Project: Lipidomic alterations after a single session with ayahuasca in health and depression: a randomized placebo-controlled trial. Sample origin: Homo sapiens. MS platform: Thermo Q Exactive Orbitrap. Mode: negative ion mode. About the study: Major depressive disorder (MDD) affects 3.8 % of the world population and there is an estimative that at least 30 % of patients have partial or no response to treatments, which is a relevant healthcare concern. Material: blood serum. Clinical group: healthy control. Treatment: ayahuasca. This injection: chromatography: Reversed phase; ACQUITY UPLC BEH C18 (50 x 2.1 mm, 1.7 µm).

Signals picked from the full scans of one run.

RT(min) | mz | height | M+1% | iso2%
5.76 | 255.1239 | 7.4e4 | - | -
5.76 | 234.9285 | 6.4e4 | - | -
5.77 | 379.2521 | 2.8e5 | - | -
5.77 | 139.0071 | 8.3e4 | - | -
5.77 | 183.0331 | 7.2e4 | - | -
5.77 | 316.9249 | 7.0e4 | - | -
5.77 | 245.1030 | 6.8e4 | - | -
5.78 | 336.8938 | 1.0e5 | - | -
5.78 | 165.0408 | 7.8e4 | - | -
5.78 | 274.9623 | 7.6e4 | - | -
5.78 | 157.9942 | 7.1e4 | - | -
5.80 | 146.9602 | 2.0e5 | - | -
5.80 | 249.1497 | 8.7e4 | - | -
5.80 | 283.1551 | 7.9e4 | - | -
5.81 | 188.8975 | 2.6e5 | - | -
5.81 | 125.9001 | 1.1e5 | - | -
5.81 | 161.0455 | 8.3e4 | - | -
5.81 | 227.0925 | 7.1e4 | - | -
5.81 | 568.9481 | 7.0e4 | - | -
5.81 | 169.9361 | 6.9e4 | - | -
5.82 | 243.1965 | 7.0e4 | - | -
5.83 | 148.9701 | 3.3e5 | - | -
5.83 | 407.2652 | 1.1e5 | - | -
5.83 | 569.2221 | 6.4e4 | - | -
5.85 | 237.9505 | 9.3e4 | - | -
5.85 | 132.9235 | 8.9e4 | - | -
5.86 | 775.6129 | 2.9e5 | 35 | -
5.86 | 778.5875 | 2.1e5 | - | -
5.86 | 513.3030 | 1.2e5 | - | -
5.86 | 451.8753 | 9.2e4 | - | -
5.86 | 122.0329 | 9.1e4 | - | -
5.86 | 217.1081 | 7.5e4 | - | -
5.86 | 231.9432 | 7.2e4 | - | -
5.86 | 435.8608 | 6.9e4 | - | -
5.87 | 391.3157 | 1.1e5 | - | -
5.87 | 508.3567 | 9.4e4 | - | -
5.87 | 290.9060 | 8.6e4 | - | -
5.87 | 259.1553 | 7.5e4 | - | -
5.87 | 403.1971 | 6.8e4 | - | -
5.88 | 375.2934 | 1.2e5 | - | -
5.88 | 241.1808 | 1.1e5 | - | -
5.88 | 221.9993 | 1.1e5 | - | -
5.88 | 140.9862 | 7.6e4 | - | -
5.88 | 313.2386 | 7.4e4 | - | -
5.88 | 153.0387 | 7.0e4 | - | -
5.89 | 118.0411 | 7.7e4 | - | -
5.91 | 159.1026 | 1.0e5 | - | -
5.91 | 176.9810 | 9.7e4 | - | -
5.91 | 231.0873 | 8.1e4 | - | -
5.91 | 508.8132 | 6.9e4 | - | -
5.91 | 211.0977 | 6.8e4 | - | -
5.92 | 217.0127 | 3.0e5 | - | -
5.92 | 141.0218 | 2.2e5 | - | -
5.92 | 361.1867 | 7.8e4 | - | -
5.92 | 381.0322 | 6.9e4 | - | -
5.92 | 213.0156 | 6.9e4 | - | -
5.92 | 319.0336 | 6.8e4 | - | -
5.93 | 216.9160 | 1.4e5 | - | -
5.93 | 234.9287 | 1.1e5 | - | -
5.93 | 591.2794 | 1.0e5 | - | -
5.93 | 347.8780 | 8.9e4 | - | -
5.93 | 189.9796 | 8.9e4 | - | -
5.93 | 259.1188 | 8.1e4 | - | -
5.93 | 157.0356 | 7.6e4 | - | -
5.93 | 229.0445 | 7.5e4 | - | -
5.93 | 185.0278 | 6.9e4 | - | -
5.93 | 194.9400 | 6.8e4 | - | -
5.94 | 113.0609 | 9.8e4 | - | -
5.94 | 255.9607 | 9.3e4 | - | -
5.94 | 229.1443 | 7.3e4 | - | -
5.94 | 283.1916 | 7.2e4 | - | -
5.95 | 141.0125 | 1.7e5 | - | -
5.95 | 214.1894 | 6.8e4 | - | -
5.97 | 465.2798 | 1.3e5 | - | -
5.97 | 352.9487 | 8.9e4 | - | -
5.97 | 336.9520 | 7.0e4 | - | -
5.98 | 216.9196 | 1.3e5 | - | -
5.98 | 543.2292 | 6.9e4 | - | -
5.99 | 255.1238 | 8.4e4 | - | -
5.99 | 387.2026 | 7.8e4 | - | -
5.99 | 175.0974 | 7.8e4 | - | -
5.99 | 127.0764 | 6.8e4 | - | -
6.00 | 146.9601 | 1.6e5 | - | -
6.00 | 194.9280 | 1.0e5 | - | -
6.00 | 522.2384 | 6.9e4 | - | -
6.00 | 343.0369 | 6.9e4 | - | -
6.00 | 389.1816 | 6.9e4 | - | -
6.02 | 136.8630 | 8.7e4 | - | -
6.02 | 375.2022 | 7.3e4 | - | -
6.02 | 419.2291 | 6.4e4 | - | -
6.03 | 125.0431 | 1.0e5 | - | -
6.03 | 216.9842 | 7.6e4 | - | -
6.03 | 149.0607 | 7.0e4 | - | -
6.03 | 300.9121 | 6.4e4 | - | -
6.03 | 165.0409 | 6.4e4 | - | -
6.04 | 415.3065 | 1.4e5 | - | -
6.04 | 156.9809 | 7.2e4 | - | -
6.04 | 225.1494 | 7.0e4 | - | -
6.05 | 465.3351 | 1.3e5 | - | -
6.05 | 423.3843 | 1.1e5 | - | -
6.05 | 194.9400 | 9.4e4 | - | -
6.05 | 619.3003 | 8.4e4 | - | -
6.07 | 217.0139 | 3.1e5 | - | -
6.07 | 141.0223 | 2.6e5 | - | -
6.07 | 146.9720 | 1.9e5 | - | -
6.07 | 318.0366 | 1.2e5 | - | -
6.07 | 401.2180 | 1.0e5 | - | -
6.07 | 231.9434 | 9.9e4 | - | -
6.07 | 300.0808 | 9.1e4 | - | -
6.07 | 197.0202 | 6.8e4 | - | -
6.08 | 428.9149 | 8.1e4 | - | -
6.08 | 776.6162 | 7.0e4 | - | -
6.09 | 532.9814 | 1.5e5 | - | -
6.09 | 171.0200 | 1.0e5 | - | -
6.09 | 243.1601 | 8.8e4 | - | -
6.09 | 253.1444 | 7.9e4 | - | -
6.09 | 517.0035 | 7.8e4 | - | -
6.09 | 479.3236 | 7.7e4 | - | -
6.09 | 345.1556 | 7.2e4 | - | -
6.09 | 169.0170 | 7.0e4 | - | -
6.10 | 140.9734 | 1.2e5 | - | -
6.10 | 412.8737 | 9.7e4 | - | -
6.10 | 303.1449 | 8.4e4 | - | -
6.10 | 224.0233 | 7.2e4 | - | -
6.11 | 131.0714 | 9.8e4 | - | -
6.11 | 285.2073 | 8.9e4 | - | -
6.11 | 209.0043 | 6.8e4 | - | -
6.11 | 141.0558 | 6.6e4 | - | -
6.12 | 433.9553 | 1.4e5 | - | -
6.12 | 418.9131 | 7.1e4 | - | -
6.12 | 334.9926 | 6.7e4 | - | -
6.12 | 597.2558 | 6.5e4 | - | -
6.14 | 364.9280 | 1.2e5 | - | -
6.14 | 290.9058 | 1.0e5 | - | -
6.15 | 547.3109 | 9.3e4 | - | -
6.15 | 387.2024 | 8.1e4 | - | -
6.15 | 336.9520 | 7.3e4 | - | -
6.15 | 298.1566 | 7.0e4 | - | -
6.16 | 217.1081 | 9.9e4 | - | -
6.16 | 492.2465 | 8.5e4 | - | -
6.16 | 147.9702 | 7.0e4 | - | -
6.17 | 492.9622 | 6.4e4 | - | -
6.19 | 301.1657 | 7.6e4 | - | -
6.19 | 371.1704 | 6.6e4 | - | -
6.21 | 140.9719 | 1.3e5 | - | -
6.21 | 145.0870 | 9.1e4 | - | -
6.21 | 146.9181 | 8.5e4 | - | -
6.21 | 117.0558 | 7.0e4 | - | -
6.21 | 359.2078 | 6.7e4 | - | -
6.21 | 371.2080 | 6.6e4 | - | -
6.22 | 127.0764 | 8.3e4 | - | -
6.22 | 112.0016 | 6.9e4 | - | -
6.24 | 216.9944 | 3.0e5 | - | -
6.25 | 407.2652 | 1.1e5 | - | -
6.25 | 147.0132 | 8.4e4 | - | -
6.25 | 396.1461 | 7.8e4 | - | -
6.25 | 522.2387 | 7.4e4 | - | -
6.26 | 415.2336 | 9.4e4 | - | -
6.26 | 194.9280 | 7.8e4 | - | -
6.26 | 410.1623 | 7.3e4 | - | -
6.27 | 442.9797 | 1.7e5 | - | -
6.27 | 451.8748 | 7.7e4 | - | -
6.27 | 568.2266 | 7.7e4 | - | -
6.27 | 513.3033 | 7.7e4 | - | -
6.27 | 286.9509 | 7.3e4 | - | -
6.27 | 428.9149 | 7.2e4 | - | -
6.28 | 131.0614 | 7.5e4 | - | -
6.28 | 347.1711 | 7.2e4 | - | -
6.28 | 403.2338 | 6.6e4 | - | -
6.29 | 255.1238 | 9.3e4 | - | -
6.31 | 345.1554 | 8.7e4 | - | -
6.31 | 139.0232 | 7.6e4 | - | -
6.31 | 403.1970 | 7.2e4 | - | -
6.32 | 141.0626 | 1.1e5 | - | -
6.32 | 257.2394 | 9.6e4 | - | -
6.32 | 122.0328 | 8.9e4 | - | -
6.33 | 403.3066 | 2.1e5 | - | -
6.33 | 431.2280 | 6.7e4 | - | -
6.34 | 369.3010 | 1.2e5 | - | -
6.34 | 231.0872 | 1.2e5 | - | -
6.34 | 269.0132 | 1.1e5 | - | -
6.34 | 689.5574 | 1.1e5 | - | -
6.34 | 245.1031 | 7.7e4 | - | -
6.34 | 249.1497 | 7.6e4 | - | -
6.34 | 469.3119 | 7.6e4 | - | -
6.36 | 183.0046 | 9.7e4 | - | -
6.36 | 568.9475 | 9.1e4 | - | -
6.36 | 490.8727 | 7.7e4 | - | -
6.36 | 357.1919 | 7.7e4 | - | -
6.36 | 465.5744 | 6.4e4 | - | -
6.37 | 217.0900 | 1.2e5 | - | -
6.37 | 547.3120 | 7.3e4 | - | -
6.38 | 216.9886 | 1.3e5 | - | -
6.38 | 225.1133 | 1.2e5 | - | -
6.38 | 211.9313 | 1.0e5 | - | -
6.38 | 276.9314 | 1.0e5 | - | -
6.38 | 209.0044 | 7.6e4 | - | -
6.38 | 343.1759 | 7.3e4 | - | -
6.38 | 289.1293 | 6.5e4 | - | -
6.38 | 410.1623 | 6.5e4 | - | -
6.39 | 222.9764 | 6.4e4 | - | -
6.40 | 141.0111 | 2.6e5 | - | -
6.40 | 146.9600 | 1.7e5 | - | -
6.40 | 818.5918 | 7.6e4 | - | -
6.40 | 396.1459 | 7.2e4 | - | -
6.42 | 216.9197 | 1.4e5 | - | -
6.43 | 259.1187 | 1.2e5 | - | -
6.45 | 476.9847 | 1.5e5 | - | -
6.45 | 513.3031 | 1.2e5 | - | -
6.45 | 352.9488 | 1.0e5 | - | -
6.45 | 508.3567 | 9.8e4 | - | -
6.45 | 246.9941 | 9.0e4 | - | -
6.45 | 140.9862 | 8.5e4 | - | -
6.45 | 231.9433 | 8.4e4 | - | -
6.45 | 479.3226 | 8.4e4 | - | -
6.45 | 412.8735 | 8.3e4 | - | -
6.45 | 146.9738 | 7.8e4 | - | -
6.45 | 206.9803 | 7.5e4 | - | -
6.45 | 431.2283 | 7.4e4 | - | -
6.45 | 157.9941 | 7.2e4 | - | -
6.45 | 625.2376 | 7.0e4 | - | -
6.46 | 469.8851 | 1.7e5 | - | -
6.46 | 568.9479 | 8.1e4 | - | -
6.46 | 290.9059 | 7.0e4 | - | -
6.48 | 213.1133 | 8.9e4 | - | -
6.48 | 176.9810 | 8.3e4 | - | -
6.48 | 371.1705 | 7.9e4 | - | -
6.49 | 300.0807 | 1.0e5 | - | -
6.49 | 333.1553 | 7.1e4 | - | -
6.50 | 217.0138 | 3.0e5 | - | -
6.50 | 197.9631 | 2.2e5 | - | -
6.50 | 147.0132 | 7.8e4 | - | -
6.51 | 243.9530 | 1.3e5 | - | -
6.51 | 378.9849 | 1.0e5 | - | -
6.51 | 147.9701 | 7.6e4 | - | -
6.51 | 149.0606 | 7.4e4 | - | -
6.51 | 136.8630 | 7.0e4 | - | -
6.51 | 428.9149 | 6.8e4 | - | -
6.53 | 163.0400 | 9.1e4 | - | -
6.53 | 408.8696 | 8.8e4 | - | -
6.53 | 169.0170 | 7.8e4 | - | -
6.53 | 539.3452 | 7.7e4 | - | -
6.53 | 131.0350 | 6.6e4 | - | -
6.54 | 140.9736 | 1.0e5 | - | -
6.54 | 331.1764 | 9.1e4 | - | -
6.54 | 157.0356 | 7.4e4 | - | -
6.55 | 283.1552 | 6.9e4 | - | -
6.56 | 231.0873 | 9.7e4 | - | -
6.56 | 298.1564 | 7.5e4 | - | -
6.56 | 259.1553 | 7.0e4 | - | -
6.57 | 224.0232 | 1.1e5 | - | -
6.57 | 253.1444 | 8.3e4 | - | -
6.57 | 301.1656 | 8.2e4 | - | -
6.59 | 188.9718 | 9.6e4 | - | -
6.59 | 347.8782 | 8.5e4 | - | -
6.60 | 146.9605 | 1.6e5 | - | -
6.60 | 216.9888 | 1.4e5 | - | -
6.60 | 275.0263 | 1.0e5 | - | -
6.60 | 343.0370 | 7.6e4 | - | -
6.60 | 375.2023 | 7.2e4 | - | -
6.61 | 217.0117 | 2.2e5 | - | -
6.61 | 194.9281 | 1.1e5 | - | -
6.61 | 136.8630 | 9.0e4 | - | -
6.61 | 625.2363 | 8.6e4 | - | -
6.62 | 331.1397 | 1.1e5 | - | -
6.62 | 155.1077 | 1.0e5 | - | -
6.62 | 251.1480 | 6.9e4 | - | -
6.63 | 451.8750 | 8.3e4 | - | -
6.63 | 357.1919 | 8.1e4 | - | -
6.63 | 473.2762 | 7.3e4 | - | -
6.63 | 603.2506 | 6.5e4 | - | -
6.65 | 249.1497 | 7.0e4 | - | -
6.65 | 294.1792 | 7.0e4 | - | -
6.66 | 465.3350 | 1.2e5 | - | -
6.66 | 391.3157 | 9.0e4 | - | -
6.66 | 257.2395 | 8.4e4 | - | -
6.66 | 465.3518 | 8.2e4 | - | -
6.66 | 517.0030 | 7.9e4 | - | -
6.67 | 231.9435 | 9.1e4 | - | -
6.67 | 185.0277 | 7.3e4 | - | -
6.68 | 410.1624 | 9.3e4 | - | -
6.68 | 376.9435 | 7.4e4 | - | -
6.70 | 146.9708 | 1.5e5 | - | -
6.70 | 361.0120 | 1.0e5 | - | -
6.70 | 543.2295 | 9.7e4 | - | -
6.70 | 424.8563 | 9.4e4 | - | -
6.70 | 246.9942 | 9.0e4 | - | -
6.70 | 216.9841 | 8.0e4 | - | -
6.71 | 216.9919 | 3.6e5 | - | -
6.71 | 146.9599 | 1.9e5 | - | -
6.71 | 146.9182 | 9.5e4 | - | -
6.71 | 569.2224 | 9.4e4 | - | -
6.71 | 431.2283 | 9.3e4 | - | -
6.71 | 591.2794 | 9.0e4 | - | -
6.71 | 492.9618 | 7.6e4 | - | -
6.71 | 358.9517 | 6.4e4 | - | -
6.72 | 141.0112 | 2.6e5 | - | -
6.72 | 345.1554 | 1.0e5 | - | -
6.72 | 274.9622 | 7.9e4 | - | -
6.72 | 153.0921 | 7.8e4 | - | -
6.72 | 396.1462 | 7.6e4 | - | -
6.72 | 171.0663 | 6.5e4 | - | -
6.73 | 406.9361 | 1.0e5 | - | -
6.73 | 428.9150 | 9.9e4 | - | -
6.73 | 217.0213 | 8.2e4 | - | -
6.74 | 407.2652 | 1.1e5 | - | -
6.74 | 141.0085 | 9.9e4 | - | -
6.74 | 474.8537 | 8.5e4 | - | -
6.74 | 315.1811 | 7.6e4 | - | -
6.76 | 183.0046 | 8.2e4 | - | -
6.76 | 522.2388 | 7.9e4 | - | -
6.76 | 183.0330 | 7.8e4 | - | -
6.76 | 157.0356 | 7.6e4 | - | -
6.76 | 465.5769 | 6.9e4 | - | -
6.76 | 290.1692 | 6.7e4 | - | -
6.77 | 465.2797 | 1.4e5 | - | -
6.77 | 118.0411 | 1.1e5 | - | -
6.77 | 225.1133 | 9.4e4 | - | -
6.77 | 175.0975 | 9.0e4 | - | -
6.77 | 285.1345 | 8.9e4 | - | -
6.77 | 593.2777 | 7.8e4 | - | -
6.78 | 125.8999 | 1.1e5 | - | -
6.78 | 189.0073 | 8.2e4 | - | -
6.79 | 271.2281 | 1.1e5 | - | -
6.79 | 189.9796 | 8.4e4 | - | -
6.81 | 451.8753 | 7.9e4 | - | -
6.81 | 229.1079 | 7.4e4 | - | -
6.81 | 111.0200 | 7.2e4 | - | -
6.82 | 547.3116 | 1.2e5 | - | -
6.82 | 465.3517 | 6.6e4 | - | -
6.83 | 140.9720 | 1.3e5 | - | -
6.83 | 146.9186 | 8.6e4 | - | -
6.83 | 165.0408 | 8.5e4 | - | -
6.83 | 331.1762 | 7.7e4 | - | -
6.83 | 136.8630 | 7.3e4 | - | -
6.83 | 117.0558 | 6.8e4 | - | -
6.84 | 255.1238 | 8.2e4 | - | -
6.84 | 141.0260 | 7.7e4 | - | -
6.84 | 167.0713 | 7.1e4 | - | -
6.84 | 176.9809 | 7.0e4 | - | -
6.85 | 371.1706 | 7.5e4 | - | -
6.86 | 129.0193 | 1.1e5 | - | -
6.86 | 257.2396 | 9.6e4 | - | -
6.86 | 334.9928 | 8.4e4 | - | -
6.86 | 211.9313 | 8.4e4 | - | -
6.86 | 871.6897 | 7.2e4 | - | -
6.86 | 461.2396 | 6.4e4 | - | -
6.88 | 131.0614 | 7.6e4 | - | -
6.88 | 490.8726 | 7.1e4 | - | -
6.88 | 375.2024 | 6.6e4 | - | -
6.89 | 141.0920 | 9.7e4 | - | -
6.89 | 391.3054 | 9.3e4 | - | -
6.89 | 286.9509 | 8.3e4 | - | -
6.90 | 230.0280 | 9.2e4 | - | -
6.90 | 257.1030 | 8.8e4 | - | -
6.90 | 229.1442 | 8.8e4 | - | -
6.90 | 300.0805 | 8.7e4 | - | -
6.90 | 369.3009 | 8.0e4 | - | -
6.90 | 216.9845 | 7.0e4 | - | -
6.90 | 336.9521 | 7.0e4 | - | -
6.90 | 139.0765 | 6.6e4 | - | -
6.91 | 141.0114 | 2.4e5 | - | -
6.91 | 147.0134 | 7.9e4 | - | -
6.91 | 347.8781 | 7.1e4 | - | -
6.91 | 403.1967 | 7.0e4 | - | -
6.94 | 216.9883 | 1.2e5 | - | -
6.94 | 216.9196 | 1.2e5 | - | -
6.94 | 217.0902 | 1.1e5 | - | -
6.94 | 140.9733 | 1.1e5 | - | -
6.94 | 407.2650 | 9.5e4 | - | -
6.94 | 343.1761 | 8.3e4 | - | -
6.94 | 229.0446 | 8.2e4 | - | -
6.94 | 147.9701 | 7.7e4 | - | -
6.94 | 625.2367 | 7.0e4 | - | -
6.95 | 512.8378 | 7.4e4 | - | -
6.98 | 299.1498 | 1.0e5 | - | -
6.98 | 161.0455 | 9.1e4 | - | -
6.98 | 249.1495 | 8.4e4 | - | -
6.98 | 361.1867 | 6.9e4 | - | -
6.99 | 283.1916 | 8.8e4 | - | -
6.99 | 206.9803 | 6.7e4 | - | -
7.00 | 173.0454 | 9.9e4 | - | -
7.00 | 259.1553 | 7.7e4 | - | -
7.01 | 141.0113 | 2.6e5 | - | -
7.01 | 122.0328 | 9.7e4 | - | -
7.01 | 245.1030 | 8.3e4 | - | -
7.01 | 412.9504 | 6.8e4 | - | -
7.02 | 146.9599 | 1.6e5 | - | -
7.02 | 474.8536 | 9.4e4 | - | -
7.02 | 286.9507 | 6.7e4 | - | -
7.04 | 141.0629 | 1.0e5 | - | -
7.04 | 352.9486 | 8.2e4 | - | -
7.04 | 171.0663 | 7.1e4 | - | -
7.05 | 113.0244 | 7.2e4 | - | -
7.05 | 508.8127 | 6.4e4 | - | -
7.05 | 298.1566 | 6.4e4 | - | -
7.06 | 408.8696 | 1.1e5 | - | -
7.06 | 522.2389 | 9.7e4 | - | -
7.06 | 157.9941 | 6.6e4 | - | -
7.07 | 217.0173 | 1.1e5 | - | -
